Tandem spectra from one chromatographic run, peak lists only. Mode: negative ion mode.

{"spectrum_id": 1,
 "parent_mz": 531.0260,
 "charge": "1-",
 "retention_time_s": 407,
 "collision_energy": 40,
 "peakList": [[78.958, 6], [217.756, 17], [217.783, 16], [240.988, 5], [295.264, 100], [326.988, 8], [346.993, 8], [364.984, 6], [366.996, 8], [387.003, 7], [450.986, 7], [463.283, 39], [490.998, 9], [511.002, 8]]}

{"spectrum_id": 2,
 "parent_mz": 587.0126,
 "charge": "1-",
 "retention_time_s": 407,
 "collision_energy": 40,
 "peakList": [[94.993, 20], [264.991, 20], [283.263, 17], [296.999, 16], [352.985, 31], [362.991, 17], [367.000, 16], [402.979, 100], [422.988, 45], [442.997, 23], [463.000, 20], [486.999, 22], [567.001, 22], [587.005, 36]]}

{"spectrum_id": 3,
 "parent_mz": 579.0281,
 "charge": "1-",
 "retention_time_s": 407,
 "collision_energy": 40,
 "peakList": [[78.958, 33], [102.955, 100], [112.984, 77], [152.994, 36], [238.932, 43], [276.988, 35], [294.999, 46], [302.986, 35], [306.917, 39], [326.987, 77], [346.992, 44], [374.988, 64], [415.000, 66], [438.990, 34]]}

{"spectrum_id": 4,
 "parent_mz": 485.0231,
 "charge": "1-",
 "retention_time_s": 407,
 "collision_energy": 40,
 "peakList": [[78.958, 54], [219.777, 100], [287.223, 44], [290.987, 76], [326.986, 47], [336.989, 37], [340.982, 97], [360.988, 54], [364.984, 43], [376.987, 79], [404.985, 72], [424.988, 72], [444.995, 67], [464.995, 63]]}

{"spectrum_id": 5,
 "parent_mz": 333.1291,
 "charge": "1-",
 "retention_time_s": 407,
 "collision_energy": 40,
 "peakList": [[61.987, 5], [112.984, 8], [197.154, 9], [216.988, 13], [217.120, 5], [226.992, 7], [237.146, 5], [252.986, 13], [264.987, 17], [265.142, 100], [266.985, 20], [272.999, 11], [292.979, 13], [312.986, 17]]}

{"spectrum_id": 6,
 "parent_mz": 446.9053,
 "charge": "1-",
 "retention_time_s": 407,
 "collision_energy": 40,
 "peakList": [[146.960, 48], [174.955, 100], [242.942, 43], [290.984, 14], [298.991, 10], [302.987, 8], [326.987, 7], [338.982, 12], [340.984, 11], [346.987, 8], [366.989, 12], [386.988, 16], [406.980, 18], [426.980, 21]]}

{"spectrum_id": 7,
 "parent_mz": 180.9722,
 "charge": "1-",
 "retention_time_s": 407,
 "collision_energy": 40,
 "peakList": [[68.994, 3], [112.984, 100]]}

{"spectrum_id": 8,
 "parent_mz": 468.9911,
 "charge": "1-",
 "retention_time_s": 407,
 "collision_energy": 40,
 "peakList": [[218.012, 99], [264.988, 45], [265.142, 56], [266.986, 22], [278.986, 29], [284.996, 25], [300.989, 26], [305.001, 36], [368.992, 31], [388.991, 39], [408.987, 55], [428.980, 54], [448.989, 46], [468.991, 100]]}

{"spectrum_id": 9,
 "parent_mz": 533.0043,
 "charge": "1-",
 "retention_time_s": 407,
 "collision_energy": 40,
 "peakList": [[78.958, 25], [218.805, 69], [267.197, 100], [268.201, 33], [288.990, 31], [296.267, 47], [308.997, 31], [329.001, 32], [464.241, 42], [464.295, 26], [465.245, 29], [492.997, 28], [513.007, 28], [533.000, 55]]}

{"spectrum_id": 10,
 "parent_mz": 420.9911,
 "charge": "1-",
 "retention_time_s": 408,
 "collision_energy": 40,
 "peakList": [[78.958, 27], [152.995, 42], [217.934, 17], [217.961, 12], [253.217, 100], [264.989, 12], [300.986, 11], [314.984, 12], [340.979, 22], [352.981, 13], [360.990, 20], [380.986, 19], [400.993, 20], [420.991, 41]]}

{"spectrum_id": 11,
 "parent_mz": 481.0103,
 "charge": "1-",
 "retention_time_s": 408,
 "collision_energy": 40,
 "peakList": [[218.918, 100], [253.217, 33], [272.995, 25], [276.988, 21], [296.996, 34], [312.988, 18], [314.985, 22], [352.986, 19], [360.995, 21], [380.979, 23], [400.983, 67], [420.985, 58], [440.991, 47], [460.997, 51]]}

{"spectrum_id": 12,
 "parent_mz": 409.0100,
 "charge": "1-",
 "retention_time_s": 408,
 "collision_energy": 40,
 "peakList": [[218.968, 43], [241.181, 41], [252.989, 34], [264.990, 25], [300.987, 42], [302.986, 53], [304.984, 36], [308.991, 24], [320.996, 22], [328.982, 42], [340.980, 69], [348.990, 54], [368.975, 84], [388.982, 100]]}

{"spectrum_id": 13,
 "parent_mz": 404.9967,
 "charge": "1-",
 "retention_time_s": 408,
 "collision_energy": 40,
 "peakList": [[200.880, 31], [240.989, 26], [260.996, 19], [268.867, 18], [276.989, 27], [278.987, 20], [296.995, 21], [304.984, 20], [314.988, 18], [316.986, 21], [324.988, 47], [344.990, 31], [364.981, 100], [384.991, 69]]}

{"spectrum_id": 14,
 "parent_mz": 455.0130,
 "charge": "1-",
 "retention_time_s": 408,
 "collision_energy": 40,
 "peakList": [[78.958, 30], [287.222, 87], [288.989, 34], [290.984, 79], [304.983, 31], [310.993, 51], [326.983, 63], [330.997, 44], [346.992, 28], [354.979, 68], [374.985, 76], [394.990, 87], [414.982, 100], [434.992, 86]]}

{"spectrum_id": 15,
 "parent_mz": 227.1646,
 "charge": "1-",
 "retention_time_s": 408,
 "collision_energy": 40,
 "peakList": [[86.992, 5], [92.994, 4], [102.987, 5], [114.987, 8], [130.982, 37], [142.991, 7], [158.977, 40], [162.997, 9], [178.992, 13], [186.999, 4], [206.987, 7], [207.007, 4], [217.908, 22], [227.165, 100]]}

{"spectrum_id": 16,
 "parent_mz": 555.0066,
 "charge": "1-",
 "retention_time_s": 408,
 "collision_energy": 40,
 "peakList": [[78.958, 41], [152.995, 31], [219.060, 26], [219.085, 84], [267.233, 100], [302.988, 29], [338.986, 30], [340.984, 39], [390.976, 93], [410.988, 51], [430.996, 37], [474.985, 26], [535.010, 30], [555.014, 43]]}

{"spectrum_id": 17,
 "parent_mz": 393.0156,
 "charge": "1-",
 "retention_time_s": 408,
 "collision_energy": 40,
 "peakList": [[192.988, 21], [218.137, 66], [240.989, 19], [257.155, 22], [264.988, 43], [266.987, 19], [284.994, 22], [292.982, 36], [302.987, 27], [306.981, 27], [312.988, 49], [332.997, 54], [352.980, 100], [372.987, 95]]}

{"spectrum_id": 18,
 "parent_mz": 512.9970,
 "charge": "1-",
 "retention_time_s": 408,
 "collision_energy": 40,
 "peakList": [[78.958, 38], [152.994, 34], [219.887, 53], [253.217, 48], [264.989, 36], [267.233, 54], [328.994, 26], [364.985, 34], [392.990, 38], [412.991, 44], [452.993, 47], [473.000, 53], [493.002, 38], [513.002, 100]]}

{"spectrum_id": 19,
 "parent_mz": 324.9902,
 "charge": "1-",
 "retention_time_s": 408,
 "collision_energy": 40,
 "peakList": [[68.995, 12], [121.029, 24], [165.019, 10], [190.992, 9], [216.989, 10], [218.884, 40], [218.987, 10], [228.988, 11], [256.983, 18], [264.987, 48], [276.990, 20], [284.997, 36], [304.979, 82], [324.987, 100]]}

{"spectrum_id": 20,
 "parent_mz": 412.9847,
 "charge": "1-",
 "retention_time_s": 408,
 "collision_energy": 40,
 "peakList": [[92.995, 11], [228.989, 12], [240.989, 17], [276.990, 18], [292.985, 13], [302.984, 22], [306.978, 27], [312.988, 23], [324.992, 14], [332.997, 19], [352.981, 69], [372.987, 56], [392.991, 54], [412.986, 100]]}

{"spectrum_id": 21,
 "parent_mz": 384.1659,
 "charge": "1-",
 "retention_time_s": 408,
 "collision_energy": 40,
 "peakList": [[59.013, 10], [87.044, 5], [99.925, 5], [112.984, 100], [180.972, 13], [204.103, 5], [219.164, 3], [248.092, 3], [248.960, 14], [266.104, 14], [278.985, 4], [324.991, 4], [364.989, 7], [384.166, 46]]}

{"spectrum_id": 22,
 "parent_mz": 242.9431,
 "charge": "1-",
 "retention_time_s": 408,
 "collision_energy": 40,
 "peakList": [[118.965, 17], [146.960, 76], [160.976, 3], [174.955, 100], [181.159, 29], [202.992, 4], [220.165, 4], [223.001, 3], [225.149, 42]]}

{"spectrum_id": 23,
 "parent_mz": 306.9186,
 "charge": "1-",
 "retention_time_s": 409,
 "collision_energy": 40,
 "peakList": [[102.956, 100], [112.984, 13], [170.944, 7], [190.992, 8], [216.988, 12], [226.991, 13], [238.930, 6], [238.993, 10], [240.988, 14], [246.999, 9], [258.999, 8], [266.984, 47], [278.986, 10], [286.991, 28]]}

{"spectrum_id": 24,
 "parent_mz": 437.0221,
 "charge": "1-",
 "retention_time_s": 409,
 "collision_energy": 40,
 "peakList": [[252.988, 20], [266.987, 15], [267.232, 35], [268.236, 100], [272.995, 24], [288.990, 21], [290.985, 29], [326.986, 21], [328.986, 20], [336.991, 21], [356.982, 31], [376.981, 54], [396.988, 44], [416.986, 55]]}

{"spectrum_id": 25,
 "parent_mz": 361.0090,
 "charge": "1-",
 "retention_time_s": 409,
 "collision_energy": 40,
 "peakList": [[221.155, 12], [228.989, 11], [236.104, 13], [252.987, 47], [254.986, 23], [272.996, 27], [280.980, 23], [290.985, 33], [292.981, 12], [293.176, 14], [300.988, 47], [312.989, 11], [320.998, 55], [340.980, 100]]}

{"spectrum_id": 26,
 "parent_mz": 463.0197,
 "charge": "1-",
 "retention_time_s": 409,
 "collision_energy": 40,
 "peakList": [[78.958, 6], [110.984, 4], [267.197, 7], [295.264, 100], [402.979, 4], [442.992, 3]]}

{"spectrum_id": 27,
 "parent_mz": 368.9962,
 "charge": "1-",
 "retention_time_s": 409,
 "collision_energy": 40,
 "peakList": [[164.927, 37], [174.955, 15], [204.989, 14], [216.989, 15], [232.983, 14], [252.991, 22], [268.984, 13], [282.982, 17], [288.988, 41], [300.991, 18], [308.996, 35], [328.980, 100], [340.983, 15], [348.987, 77]]}

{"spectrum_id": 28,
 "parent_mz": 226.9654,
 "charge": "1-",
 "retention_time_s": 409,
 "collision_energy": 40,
 "peakList": [[86.992, 12], [92.995, 11], [102.988, 13], [114.987, 18], [130.982, 87], [140.995, 11], [142.992, 17], [158.978, 100], [162.998, 18], [178.992, 26], [183.138, 7], [206.987, 19], [207.006, 7], [218.024, 52]]}

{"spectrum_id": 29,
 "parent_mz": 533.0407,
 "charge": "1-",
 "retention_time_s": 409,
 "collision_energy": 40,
 "peakList": [[78.958, 46], [218.012, 75], [267.197, 92], [268.200, 100], [288.991, 48], [290.987, 57], [296.267, 44], [308.996, 53], [329.001, 57], [340.986, 54], [432.996, 59], [465.241, 82], [472.984, 44], [492.998, 55]]}

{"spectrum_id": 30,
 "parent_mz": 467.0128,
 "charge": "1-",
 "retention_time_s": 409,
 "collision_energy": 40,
 "peakList": [[78.958, 11], [140.011, 4], [155.107, 5], [171.101, 3], [196.038, 5], [214.048, 4], [251.201, 14], [252.205, 3], [269.212, 100], [270.216, 29], [426.987, 4]]}

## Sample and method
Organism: Edwardsiella tarda
Mass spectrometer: Agilent 6470A
This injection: treatment: exogenous L-arginine; medium: M9 minimal medium; strain: ATCC 15947; time: 5 h; material: Bacterial cells; sample source: Wild-type
Study: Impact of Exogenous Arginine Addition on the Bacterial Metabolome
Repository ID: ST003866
